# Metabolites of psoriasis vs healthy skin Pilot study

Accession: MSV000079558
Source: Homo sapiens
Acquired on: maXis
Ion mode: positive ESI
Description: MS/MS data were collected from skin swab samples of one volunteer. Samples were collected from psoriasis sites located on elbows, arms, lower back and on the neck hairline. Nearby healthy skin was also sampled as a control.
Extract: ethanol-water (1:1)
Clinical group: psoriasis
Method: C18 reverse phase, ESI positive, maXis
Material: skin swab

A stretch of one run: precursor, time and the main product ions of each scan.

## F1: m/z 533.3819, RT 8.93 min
low, below 4%:
115.1070 177.1128 207.1471 218.1417 223.1350 233.1514 235.1438 249.1075 280.2670 281.2696 293.1243 294.6852 329.2579 353.1373 374.1481 395.2165 417.2882 423.3159 428.0573 454.0096 497.5243 513.7325 531.3390 531.3765 531.4601
mid, 4-15%:
119.0888 188.1070
top, above 50% of base peak:
533.3829

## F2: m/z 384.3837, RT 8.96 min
mid, 4-15%:
119.0846 158.9673 187.1487 216.9194 231.1798 292.8729 324.3314 336.8917 366.3263 367.2667 380.9740 382.2400 382.4538
high, 15-50%:
95.0882 111.0841 213.1762 233.2276 255.0015 329.9657 340.3633 341.3568 341.8650 366.3661 367.3622 368.2274 368.3533 382.3455
top, above 50% of base peak:
384.3799

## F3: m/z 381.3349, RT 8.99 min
low, below 4%:
144.1886
mid, 4-15%:
379.3188
high, 15-50%:
95.0823 97.1031 116.9637 233.1242 319.2318 321.3130 324.3419 352.8686 356.8306 363.2696 367.3655
top, above 50% of base peak:
381.3361

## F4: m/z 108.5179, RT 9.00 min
top, above 50% of base peak:
108.0852

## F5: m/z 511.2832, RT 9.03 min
mid, 4-15%:
99.0451 115.9596 139.0667 147.1178 153.0921 160.9526 180.9885 188.9094 191.1043 194.1310 210.8544 218.2004 226.9462 314.8141 316.8031 381.3227 383.7995 424.2775 443.1509 462.8926 470.0887 470.3452 470.3905 479.3690 508.4337
high, 15-50%:
149.1017 439.7343
top, above 50% of base peak:
142.9389

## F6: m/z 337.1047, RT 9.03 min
mid, 4-15%:
266.1486 306.0787 317.1499 327.9893
high, 15-50%:
81.0743 144.9892 213.1120 218.8704 226.9551 283.0293 303.3753 319.2954 320.3335
top, above 50% of base peak:
337.1032

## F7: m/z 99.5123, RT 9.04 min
top, above 50% of base peak:
97.0051

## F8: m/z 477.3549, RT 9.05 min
mid, 4-15%:
125.1005 167.1454 189.0898 238.9205 271.0847 295.8226 309.1224 329.1929 362.3717 475.1495
high, 15-50%:
123.1250 126.0249 146.0996 171.0280 223.0310 237.1110 254.1510 282.1370 318.2519 340.2711 341.3537 379.0822 411.9045 423.5121 441.3783 475.3575 475.3878
top, above 50% of base peak:
477.3554

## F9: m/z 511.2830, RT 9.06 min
mid, 4-15%:
120.9924 133.0829 143.0021 144.9438 160.9478 165.1263 184.8845 189.1663 193.1185 201.1286 207.1156 286.2692 292.0022 304.8383 315.1669 336.8145 385.0897 426.7913 442.3018 491.0449 491.4238 496.3055 508.4236 511.2817
high, 15-50%:
125.0916 185.0656 465.7841
top, above 50% of base peak:
142.9395

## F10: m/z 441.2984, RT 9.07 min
mid, 4-15%:
79.0553 135.1144 171.0176 183.0509 184.0744 216.9248 218.9145 236.2057 242.2970 260.8177 270.2898 308.0153 315.1560 326.9962 352.6777 353.6864 360.7613 380.7056 390.7119 401.1346 407.3699 419.2435 425.2114 425.3508 431.1514 435.3555 439.3799
top, above 50% of base peak:
441.2964

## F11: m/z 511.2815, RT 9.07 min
mid, 4-15%:
86.8645 89.0571 107.9653 125.1338 133.0863 144.9349 151.9014 160.9480 168.9209 179.1078 191.1070 193.0853 193.1239 209.1173 239.1663 250.2552 263.0442 313.2815 333.1033 381.0314 413.2651 437.8561 440.2387 442.3142 469.3774 489.8164
high, 15-50%:
511.2832
top, above 50% of base peak:
142.9381

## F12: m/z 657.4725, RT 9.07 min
high, 15-50%:
117.0883 123.0830 127.0760 142.9411 154.0947 165.1543 181.1221 275.1584 301.1391 307.2599 317.1852 340.0070 340.3589 379.1711 383.3672 400.2711 403.1917 419.3004 530.2596 554.5416 555.3237 603.4921 628.1603 639.5264 651.4459 652.4103 653.4567
top, above 50% of base peak:
657.4729

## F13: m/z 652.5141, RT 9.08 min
high, 15-50%:
105.0724 127.0760 166.9116 175.1314 175.1512 197.1003 199.1430 206.1361 211.0911 215.1803 221.1142 226.8673 233.0775 242.8574 257.1164 283.2365 300.1911 309.2062 323.1611 363.2084 411.3445 650.4567 650.4892 650.5317 650.5734
top, above 50% of base peak:
164.9219 264.8448 282.8530

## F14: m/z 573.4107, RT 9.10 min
high, 15-50%:
97.0619 121.1083 133.0840 175.1052 190.0258 191.1043 195.1052 228.2027 233.1179 251.0610 251.1618 255.2329 279.1930 314.2712 315.1599 318.1740 319.1737 442.2893 511.2949 522.6881 528.5172 531.2263 537.3961 539.4996 565.3849 571.3772
top, above 50% of base peak:
317.1699 573.4131

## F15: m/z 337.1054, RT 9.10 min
low, below 4%:
256.8393
mid, 4-15%:
255.9576
high, 15-50%:
199.0926 230.1438 233.2393 236.8846 250.1515 254.9122 277.8891 278.1775 295.3032
top, above 50% of base peak:
337.1055

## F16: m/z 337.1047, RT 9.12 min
mid, 4-15%:
179.1053
high, 15-50%:
276.9454 303.3096 327.8994 333.9494
top, above 50% of base peak:
95.0900 153.0946 320.1913 337.1066

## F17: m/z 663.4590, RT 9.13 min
high, 15-50%:
100.0935 183.0940 199.1459 227.1349 279.1100 327.1438 370.3568 383.1393 389.2517 405.2384 445.1369 463.3719 514.8009 525.3640 552.3229 552.3813 609.3653 623.3718 661.4686
top, above 50% of base peak:
227.1978 307.1021 327.0782 439.2048 495.2697 551.3249 552.3155 607.3914 663.4643

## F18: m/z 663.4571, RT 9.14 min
mid, 4-15%:
164.9170 198.1177 199.1431 251.0485 255.2426 384.1630 475.2841 643.5199
high, 15-50%:
90.9753 209.1117 217.1974 280.2670 327.0772 328.0799 383.1380 459.2645 496.2656 554.3474 607.3899 608.3955 660.4788 661.4293 661.4617 661.5638
top, above 50% of base peak:
439.2036 495.2596 551.3277 663.4584

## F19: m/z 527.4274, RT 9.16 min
low, below 4%:
90.9771 99.0421 118.0561 133.0885 156.0479 175.1103 191.0657 193.1211 286.2791 292.7600 311.1668 342.7985 369.3489 395.3584 413.3944 429.4565 449.3617 467.3811 467.7638 468.4477 488.3587 506.4272 513.6599
mid, 4-15%:
123.1183 142.9389 487.3731 511.2749
top, above 50% of base peak:
527.4286

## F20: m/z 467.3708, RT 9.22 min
high, 15-50%:
81.0688 95.0878 117.0580 121.0643 124.0817 133.1044 141.1630 177.1263 178.1272 184.8936 190.1734 195.1706 201.1620 203.1349 275.2635 284.8100 342.2608 349.1505 352.7992 353.8055 385.7524 429.3707 443.1249 451.3592 453.3734 465.3028
top, above 50% of base peak:
195.1414 467.3750

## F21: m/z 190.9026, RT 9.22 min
high, 15-50%:
171.9467
top, above 50% of base peak:
88.9725 110.0574 119.0885 133.0723 173.1060

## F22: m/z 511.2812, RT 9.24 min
mid, 4-15%:
134.0879 140.0669 184.8885 283.1861 298.9488 369.3563 424.7931 441.3070 442.3055 451.3569 465.7878 467.3509 469.3987 488.0401 491.9962 495.3841 508.3896 509.3255 509.3838 509.4377
high, 15-50%:
144.9328 193.1597 211.1285 397.8008 470.3881 509.5453 511.2820
top, above 50% of base peak:
142.9382

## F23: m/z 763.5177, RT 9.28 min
high, 15-50%:
87.0425 107.9674 153.0945 178.1407 180.8922 184.0703 239.1633 263.0894 283.2632 284.2814 287.2319 311.2476 334.0874 355.0561 359.2187 373.2717 393.3807 404.7621 413.3865 479.2880 559.4540 680.4706 744.5452
top, above 50% of base peak:
101.0708 103.0910 356.7813 760.6331 761.5356

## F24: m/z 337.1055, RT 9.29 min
mid, 4-15%:
297.9361 333.6952
high, 15-50%:
89.0590 168.0437 190.9011 230.1439 269.8620 291.2520 317.1748 321.2344 321.3128 322.3220 335.0547 335.1821 335.2076
top, above 50% of base peak:
337.1026

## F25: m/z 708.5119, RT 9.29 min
high, 15-50%:
129.9856 181.1276 705.5977
top, above 50% of base peak:
115.0388 135.0821 163.1068 164.9220 189.0105 233.0390 269.2592 297.2914 302.8805 313.1973 319.2138 333.0564 379.1985 385.1522 408.9284 462.2685 493.4002 495.2589 551.3212 647.5048 704.9988 705.4761 706.4753 706.5208 706.6176

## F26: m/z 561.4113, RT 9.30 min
high, 15-50%:
90.9761 127.0760 153.0626 185.1549 187.0750 193.1213 198.0002 211.0970 226.9547 227.1229 253.2487 263.1733 277.1391 281.1596 287.2826 298.8633 308.8849 325.8220 332.8134 379.2101 415.3493 420.3476 524.4031 540.4928 543.5119 559.3967 559.5082
top, above 50% of base peak:
561.4128

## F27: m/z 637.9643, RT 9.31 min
high, 15-50%:
81.0332 99.0778 117.0894 153.0946 214.1536 226.9582 233.1727 253.1475 255.2362 283.2703 301.7192 313.0074 359.2604 413.3746 421.7917 485.3525 581.2545 627.5049 634.4681 635.5780
top, above 50% of base peak:
115.1119 116.1117 173.1566 197.1256 301.1118 364.2248 635.5027 637.9647

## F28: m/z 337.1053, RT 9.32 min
mid, 4-15%:
173.1117 251.9155
high, 15-50%:
170.1039 190.9039 267.1616 319.2458 322.3149 335.2295
top, above 50% of base peak:
337.1059

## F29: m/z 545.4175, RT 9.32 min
high, 15-50%:
96.9249 168.0488 204.1453 209.1606 224.0714 226.9552 270.2769 271.2125 276.1653 289.1761 311.2513 318.9688 337.1066 395.3549 397.3416 399.2341 429.3745 464.4296 479.4189 481.3709 510.4261 525.4872 542.5531 543.3812 543.5583
top, above 50% of base peak:
261.1428 487.4000 545.4227

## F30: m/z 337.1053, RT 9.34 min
high, 15-50%:
81.0689 89.0571 129.0896 138.9143 170.1504 170.9682 189.0432 190.9037 225.1140 252.0289 254.0242 276.0957 291.2518 319.2953 320.2836 335.1819
top, above 50% of base peak:
337.1051

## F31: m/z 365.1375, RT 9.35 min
mid, 4-15%:
151.1159 175.1498 213.1584 226.9610 263.0603 266.7910 282.1803 283.0693 285.8320 320.8602 348.1266
high, 15-50%:
123.1210 133.1000 158.9645 238.1038 256.1419 263.2344 326.1843 363.1895 363.2690
top, above 50% of base peak:
365.1364

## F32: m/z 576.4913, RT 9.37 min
high, 15-50%:
151.0937 164.9218 218.9201 224.9825 256.2116 276.2639 289.1383 295.2378 395.3778 451.3230 467.4066 553.3713 553.4835
top, above 50% of base peak:
109.1022 178.8869 200.9817 210.9263 219.2173 222.1113 250.1920 283.2646 284.8162 291.1531 414.3728 467.3703 529.9936 535.3709 574.4603

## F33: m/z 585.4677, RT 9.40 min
mid, 4-15%:
89.0570 99.0816 107.9653 140.1541 189.0978 190.9008 193.1314 193.9286 248.8889 252.2686 267.2879 277.1436 281.2471 283.1862 283.2598 284.8110 286.3127 298.9935 303.1846 330.2141 398.3481 411.3644 412.3669 413.3662 472.7212 583.4523
high, 15-50%:
397.3483
top, above 50% of base peak:
585.4700

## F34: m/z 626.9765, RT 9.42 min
high, 15-50%:
99.0778 108.0914 203.1608 211.2444 214.1494 219.1794 234.1754 261.2001 266.1941 269.7118 327.7590 345.2065 379.3301 407.3059 538.4212 545.3951 565.2432 591.5272
top, above 50% of base peak:
115.1102 175.1296 185.1348 191.0631 219.0647 241.1999 298.7396 303.1262 330.7349 362.3529

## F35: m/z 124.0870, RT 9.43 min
mid, 4-15%:
123.0892 123.9642 124.0384
top, above 50% of base peak:
124.0875

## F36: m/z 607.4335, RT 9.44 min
mid, 4-15%:
397.3891 451.2731
high, 15-50%:
117.0927 156.1772 167.1455 168.0746 185.8887 196.8661 234.0538 255.1599 263.1604 267.1648 269.1668 293.1380 299.2312 365.0637 368.3223 391.3254 393.8305 413.3857 414.3695 452.3295 508.4025 549.4575 604.9861 605.4609 605.5828
top, above 50% of base peak:
607.4334

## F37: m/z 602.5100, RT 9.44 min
mid, 4-15%:
121.1018 172.0957 185.1279 187.1022 226.2131 233.1423 283.2602 289.1490 295.2998 301.2946 317.1733 342.7841 347.2187 350.1996 352.8045 369.3455 375.2409 383.3091 422.3675 440.2182 561.4120 599.4327
high, 15-50%:
189.1144 281.2563 411.3647 412.3696 600.4744
top, above 50% of base peak:
602.5161

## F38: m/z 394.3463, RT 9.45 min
mid, 4-15%:
81.0725 107.0893 111.1196 122.9574 158.9662 159.1100 168.0308 169.0373 173.1248 184.8900 226.9479 236.2487 282.2160 284.8349 285.2377 319.0860 322.2517 323.2650 346.7843 347.3151 369.1316 370.1942 380.2445 390.7712 392.2305 392.7070 392.7386
top, above 50% of base peak:
394.3463

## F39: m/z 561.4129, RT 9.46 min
high, 15-50%:
86.0568 95.0880 137.0975 158.9696 166.9862 168.0437 190.9066 217.9363 218.9176 226.9433 228.2088 255.2304 262.2583 263.1654 268.2642 287.2490 289.9203 323.1435 324.2867 326.9678 337.7384 379.2084 404.0348 436.9169 521.4029 559.3856 559.4260
top, above 50% of base peak:
561.4127

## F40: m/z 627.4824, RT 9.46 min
high, 15-50%:
123.0809 157.1202 166.0934 174.1569 184.8934 185.1306 191.1154 223.0638 231.2007 239.9142 244.0642 251.1358 271.2386 283.2669 296.3496 309.2763 319.1819 485.3920 544.3976 563.5479 624.3701 624.5110
top, above 50% of base peak:
133.0864 173.1554 214.1544 411.3598 625.7418 627.4846

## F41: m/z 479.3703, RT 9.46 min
mid, 4-15%:
350.9963 355.7497 405.1424 436.3727 473.2839
high, 15-50%:
132.1021 137.0556 140.0672 141.0240 184.8922 185.8915 199.1880 208.8933 264.8531 265.7888 281.1863 284.8215 299.1143 315.7885 332.7445 375.8112 391.7267 392.2384 410.7637 432.7301 436.7756 477.3579
top, above 50% of base peak:
479.3679

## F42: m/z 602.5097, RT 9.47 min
high, 15-50%:
85.0620 99.0422 161.1327 180.9779 187.1485 188.1343 193.0827 206.8926 221.1144 282.2474 285.1739 297.9911 308.2948 311.2794 330.2832 347.2336 348.0713 367.0301 380.7602 411.3320 412.3731 428.1561 432.7549 490.7896 548.4684 598.5248
top, above 50% of base peak:
214.1582 602.5060

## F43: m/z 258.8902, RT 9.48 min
mid, 4-15%:
160.9258
high, 15-50%:
107.9717 134.0630 183.0942 183.1131 200.1180 218.1185 242.1551
top, above 50% of base peak:
90.9766

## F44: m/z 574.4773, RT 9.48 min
high, 15-50%:
90.8996 101.0686 144.1099 174.1177 179.1161 184.8874 191.0139 201.1373 204.1057 249.9349 255.2332 319.1918 411.3565 413.3790 416.7811 418.3370 472.9902 508.4030 529.4918 536.5137 537.5088 539.5063 548.8367 561.8507 571.4095 571.4427 572.3840
top, above 50% of base peak:
574.4807

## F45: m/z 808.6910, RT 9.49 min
top, above 50% of base peak:
160.1072 173.1223 173.1589 188.1372 212.0573 226.9745 250.1927 261.0655 269.7218 305.2137 306.2112 336.1075 365.1362 385.3555 419.2279 427.2643 442.3024 443.3482 487.2731 502.8065 536.8085 574.4884 597.4752 740.5593 804.7051 805.5741 806.4768 808.6841

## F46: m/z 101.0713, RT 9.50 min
high, 15-50%:
98.0103
top, above 50% of base peak:
101.0714

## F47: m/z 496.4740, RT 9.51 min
high, 15-50%:
82.9467 111.1177 155.9613 158.9609 162.9079 180.9192 190.9233 195.1186 223.1412 226.9531 241.0335 242.8486 270.2477 278.2906 283.0063 284.8194 285.8460 316.8567 327.9178 348.8138 453.3539 457.3711 473.0164 479.4325 479.4717 481.3759
top, above 50% of base peak:
302.8221 494.5687

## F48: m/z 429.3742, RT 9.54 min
high, 15-50%:
92.9811 93.0712 111.1176 127.1142 133.0979 145.1019 158.9697 165.0878 166.0986 175.1527 179.1054 184.8900 189.1610 193.0082 219.1354 226.9562 233.1515 286.8112 294.1737 309.1437 333.3069 411.3644 412.3771 413.2212 427.2710 427.3100 427.4285
top, above 50% of base peak:
429.3752

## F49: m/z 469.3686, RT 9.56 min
high, 15-50%:
184.8885 208.9249 258.9080 287.1715 302.8528 308.7208 322.8827 329.1822 330.8326 353.7951 355.7984 375.8304 379.4037 384.7350 385.1172 400.7994 410.7556 442.8624 449.4170 450.3741 457.4046 467.2872 467.4032 467.5365
top, above 50% of base peak:
227.1979 284.8181 352.7975 466.5319

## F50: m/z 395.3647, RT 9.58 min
high, 15-50%:
90.9792 107.9613 117.0711 119.0822 170.0934 173.1404 199.1487 225.0932 226.9525 255.0487 273.1014 311.2827 315.1634 323.2557 345.7459 346.7964 347.7967 355.8995 357.1345 359.2828 378.3201 379.3107
top, above 50% of base peak:
80.9455 84.0875 158.9632 184.8917 237.2151 395.3602

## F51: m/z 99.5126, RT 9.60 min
top, above 50% of base peak:
95.4994
